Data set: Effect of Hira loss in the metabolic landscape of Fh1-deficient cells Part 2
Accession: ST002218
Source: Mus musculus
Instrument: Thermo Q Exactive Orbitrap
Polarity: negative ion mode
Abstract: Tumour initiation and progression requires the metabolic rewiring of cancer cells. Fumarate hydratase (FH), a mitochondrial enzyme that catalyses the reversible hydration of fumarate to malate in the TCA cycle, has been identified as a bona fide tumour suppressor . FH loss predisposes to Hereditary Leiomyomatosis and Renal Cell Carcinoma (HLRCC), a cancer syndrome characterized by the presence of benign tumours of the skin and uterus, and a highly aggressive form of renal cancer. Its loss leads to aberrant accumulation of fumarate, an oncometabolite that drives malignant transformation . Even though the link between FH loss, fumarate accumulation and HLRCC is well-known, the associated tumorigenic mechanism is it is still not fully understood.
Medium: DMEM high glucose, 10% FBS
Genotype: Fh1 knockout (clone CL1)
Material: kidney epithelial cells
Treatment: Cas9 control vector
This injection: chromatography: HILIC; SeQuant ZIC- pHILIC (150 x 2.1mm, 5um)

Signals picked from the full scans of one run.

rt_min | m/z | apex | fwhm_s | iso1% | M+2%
2.50 | 285.135 | 7.4e5 | 34 | 17 | -
2.50 | 779.565 | 1.2e5 | 14 | 36 | -
2.50 | 869.577 | 1.1e5 | 14 | - | -
2.50 | 80.012 | 9.2e4 | 20 | - | -
2.52 | 177.092 | 1.5e5 | 44 | - | -
2.52 | 275.093 | 9.8e4 | 14 | - | -
2.52 | 805.581 | 9.6e4 | 23 | - | -
2.52 | 804.541 | 8.5e4 | 13 | - | -
2.54 | 816.541 | 1.8e5 | 20 | 57 | -
2.54 | 747.518 | 1.7e5 | 17 | - | -
2.54 | 145.123 | 1.5e5 | 158 | - | -
2.54 | 328.156 | 1.5e5 | 25 | - | -
2.54 | 767.543 | 1.4e5 | 15 | - | -
2.56 | 846.588 | 1.1e6 | 20 | 48 | -
2.56 | 722.514 | 3.5e5 | 20 | - | -
2.56 | 241.145 | 3.1e5 | 35 | - | -
2.56 | 842.557 | 2.2e5 | 15 | 48 | -
2.56 | 116.929 | 2.0e5 | 25 | - | -
2.56 | 235.122 | 2.0e5 | 22 | - | -
2.56 | 724.530 | 1.6e5 | 17 | 43 | -
2.56 | 180.034 | 1.5e5 | 15 | - | -
2.56 | 219.164 | 1.4e5 | 35 | - | -
2.56 | 219.167 | 1.4e5 | 9 | - | -
2.56 | 883.536 | 1.3e5 | 14 | - | -
2.56 | 749.533 | 1.3e5 | 16 | - | -
2.56 | 303.145 | 1.2e5 | 29 | - | -
2.56 | 716.525 | 9.3e4 | 13 | - | -
2.56 | 807.561 | 9.3e4 | 15 | - | -
2.56 | 71.014 | 9.1e4 | 33 | - | -
2.56 | 810.530 | 8.8e4 | 14 | - | -
2.56 | 772.530 | 8.5e4 | 24 | 53 | -
2.58 | 73.030 | 9.5e5 | 29 | - | -
2.58 | 117.019 | 5.2e5 | 334 | - | -
2.58 | 790.525 | 4.5e5 | 23 | 42 | -
2.58 | 778.562 | 2.3e5 | 15 | - | -
2.58 | 806.593 | 2.3e5 | 17 | - | -
2.58 | 760.515 | 2.2e5 | 14 | - | -
2.58 | 764.514 | 2.0e5 | 20 | 48 | -
2.58 | 870.589 | 1.9e5 | 13 | 45 | -
2.58 | 207.012 | 1.8e5 | 11 | - | -
2.58 | 269.103 | 1.7e5 | 11 | - | -
2.58 | 738.510 | 1.6e5 | 17 | 48 | -
2.58 | 761.549 | 1.2e5 | 14 | 58 | -
2.58 | 239.112 | 1.2e5 | 16 | - | -
2.58 | 802.562 | 1.1e5 | 13 | 43 | -
2.58 | 866.557 | 1.1e5 | 22 | 58 | -
2.58 | 857.521 | 1.0e5 | 13 | - | -
2.58 | 840.541 | 8.7e4 | 16 | - | -
2.60 | 844.573 | 3.1e5 | 20 | 55 | -
2.60 | 265.148 | 2.5e5 | 18 | - | -
2.60 | 885.552 | 2.3e5 | 18 | 56 | -
2.60 | 776.546 | 1.4e5 | 9 | 45 | -
2.60 | 742.541 | 1.3e5 | 14 | - | -
2.60 | 492.347 | 1.3e5 | 11 | - | -
2.60 | 872.604 | 1.2e5 | 15 | 61 | -
2.60 | 830.593 | 1.2e5 | 13 | 56 | -
2.60 | 714.509 | 1.1e5 | 15 | - | -
2.60 | 325.185 | 1.0e5 | 16 | - | -
2.60 | 264.161 | 9.5e4 | 27 | - | -
2.60 | 852.576 | 9.2e4 | 13 | - | -
2.63 | 239.140 | 1.2e6 | 30 | 14 | -
2.63 | 763.562 | 7.8e5 | 16 | 41 | -
2.63 | 135.971 | 3.4e5 | 11 | - | -
2.63 | 748.530 | 3.0e5 | 17 | - | -
2.63 | 746.515 | 2.5e5 | 15 | - | -
2.63 | 788.547 | 2.5e5 | 17 | - | -
2.63 | 307.167 | 2.4e5 | 28 | - | -
2.63 | 750.547 | 2.1e5 | 15 | 55 | -
2.63 | 806.556 | 1.6e5 | 15 | - | -
2.63 | 342.135 | 1.6e5 | 14 | - | -
2.63 | 194.119 | 1.5e5 | 9 | - | -
2.63 | 137.024 | 1.5e5 | 8 | - | -
2.63 | 723.518 | 1.5e5 | 22 | - | -
2.63 | 786.531 | 1.5e5 | 11 | - | -
2.63 | 211.061 | 1.3e5 | 29 | - | -
2.63 | 854.592 | 1.0e5 | 19 | - | -
2.63 | 227.129 | 9.5e4 | 20 | - | -
2.63 | 826.562 | 8.6e4 | 13 | - | -
2.65 | 381.204 | 4.3e5 | 19 | - | -
2.65 | 386.183 | 4.2e5 | 13 | 25 | -
2.65 | 766.539 | 3.1e5 | 15 | - | -
2.65 | 325.156 | 2.3e5 | 13 | - | -
2.65 | 105.936 | 2.0e5 | 11 | - | -
2.65 | 804.577 | 2.0e5 | 18 | - | -
2.65 | 868.573 | 1.9e5 | 19 | - | -
2.65 | 219.114 | 1.8e5 | 10 | - | -
2.65 | 262.145 | 1.7e5 | 25 | - | -
2.65 | 832.572 | 1.4e5 | 18 | - | -
2.65 | 828.577 | 1.2e5 | 14 | - | -
2.65 | 112.986 | 1.1e5 | 48 | - | -
2.65 | 107.934 | 1.0e5 | 8 | - | -
2.65 | 225.077 | 9.6e4 | 15 | - | -
2.65 | 305.176 | 9.3e4 | 23 | - | -
2.67 | 524.279 | 1.1e6 | 6 | - | -
2.67 | 464.315 | 9.1e5 | 6 | - | -
2.67 | 154.087 | 9.0e5 | 9 | - | -
2.67 | 480.310 | 8.4e5 | 8 | 22 | -
2.67 | 238.109 | 8.2e5 | 28 | - | -
2.67 | 584.358 | 6.6e5 | 8 | - | -
2.67 | 114.936 | 6.3e5 | 9 | - | -
